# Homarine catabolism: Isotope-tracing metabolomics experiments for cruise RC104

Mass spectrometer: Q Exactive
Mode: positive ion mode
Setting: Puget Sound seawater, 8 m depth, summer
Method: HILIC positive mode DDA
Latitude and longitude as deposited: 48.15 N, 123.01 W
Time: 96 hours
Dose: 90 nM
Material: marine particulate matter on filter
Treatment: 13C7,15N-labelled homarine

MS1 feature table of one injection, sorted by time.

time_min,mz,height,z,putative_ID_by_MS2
1.28,568.296,7.7e5,1,
1.40,455.188,9.2e4,1,
1.45,450.233,1.2e6,1,
1.45,478.264,2.2e5,1,
1.45,243.183,9.2e4,2,
1.50,392.191,2.3e5,1,C17H30NO9+
1.50,263.164,1.4e5,1,C16H23O3+
1.55,468.243,1.3e6,1,C20H38NO11+
1.55,433.206,1.2e5,-,
1.55,364.196,8.3e4,-,
1.57,320.170,1.0e6,1,C14H26NO7+
1.57,496.274,4.4e5,1,
1.57,473.199,1.5e5,1,
1.57,289.179,1.0e5,1,
1.57,324.237,8.3e4,-,
1.60,298.201,1.5e5,1,C16H28NO4+
1.60,384.295,1.1e5,1,
1.60,309.227,1.0e5,1,
1.60,326.253,9.1e4,1,
1.60,408.222,9.0e4,1,
1.60,396.274,8.5e4,1,
1.62,217.107,4.8e6,1,C10H17O5+
1.62,234.133,2.3e6,1,C10H20NO5+
1.62,173.081,1.2e6,1,
1.62,266.159,8.6e5,1,C11H24NO6+
1.62,262.164,5.4e5,1,
1.62,249.133,4.8e5,1,C11H21O6+
1.62,155.070,3.5e5,1,
1.62,99.044,3.3e5,-,C5H7O2+
1.62,322.185,1.9e5,1,
1.62,326.232,1.4e5,1,
1.62,345.151,9.1e4,-,
1.65,323.169,1.2e6,1,C14H27O8+
1.65,340.196,7.8e5,1,
1.65,368.227,4.4e5,1,
1.65,163.133,2.4e5,-,
1.65,111.044,2.0e5,-,
1.65,350.217,1.6e5,1,
1.65,287.148,1.3e5,-,C14H23O6+
1.67,261.133,1.5e5,1,
1.67,296.170,1.3e5,-,
1.67,274.273,8.4e4,1,
1.69,338.180,2.5e5,1,
1.69,314.217,1.3e5,1,
1.69,324.201,1.3e5,1,
1.69,279.159,8.8e4,1,
1.71,240.144,3.4e5,1,
1.71,223.117,1.7e5,-,C9H19O6+
1.73,270.191,1.8e5,1,C11H24O6 [M+NH4]+
1.73,317.210,1.6e5,1,
1.76,99.092,2.3e5,-,
1.76,279.170,1.7e5,1,C15H23N2O3+
1.76,209.138,1.2e5,-,
1.76,358.258,9.1e4,1,
1.76,371.261,8.5e4,-,
1.76,226.164,8.4e4,-,
1.78,398.289,2.3e5,1,
1.78,156.138,2.0e5,1,
1.78,299.200,1.3e5,-,
1.78,330.227,8.5e4,1,
1.80,245.186,3.6e5,1,
1.80,199.096,9.1e4,-,
1.83,198.185,1.9e5,-,C12H24NO+
1.83,197.117,1.2e5,-,
1.85,370.258,4.0e5,-,C20H36NO5+
1.85,284.170,2.4e5,1,C11H26NO7+
1.85,388.253,1.8e5,1,C16H34O9 [M+NH4]+
1.85,267.143,1.3e5,-,
1.85,226.180,1.0e5,-,C13H24NO2+
1.85,326.180,8.3e4,-,
1.88,344.227,6.7e5,1,C14H30O8 [M+NH4]+
1.88,342.227,2.2e5,1,
1.88,244.190,1.4e5,-,
1.90,372.274,1.4e5,-,
1.90,384.237,9.5e4,-,
1.90,172.133,8.8e4,-,
1.90,327.201,8.6e4,-,
1.92,412.269,8.8e4,1,
1.95,300.201,9.5e5,1,C12H26O7 [M+NH4]+
1.95,283.175,2.8e5,1,Hexaethylene glycol; C12H26O7 [M+H]+
1.97,265.154,1.2e5,-,
2.00,263.142,1.0e5,-,
2.02,231.170,3.6e5,1,ValylIsoleucine; C11H22N2O3 [M+H]+
2.02,302.196,1.2e5,1,
2.05,239.148,1.1e6,1,
2.05,256.175,8.7e5,1,C10H22O6 [M+NH4]+
2.10,117.102,1.9e5,-,
2.14,114.091,1.2e6,1,C6H12NO+
2.16,195.122,1.0e7,1,
2.16,212.149,2.5e6,1,
2.16,133.086,2.7e5,1,
2.16,240.180,2.4e5,1,
2.16,177.112,1.8e5,1,
2.16,320.243,9.6e4,1,
2.16,386.253,8.7e4,1,
2.19,97.076,2.2e5,-,
2.19,318.227,1.4e5,1,
2.19,346.258,1.0e5,1,
2.26,300.165,9.1e4,-,
2.29,316.211,5.4e5,1,
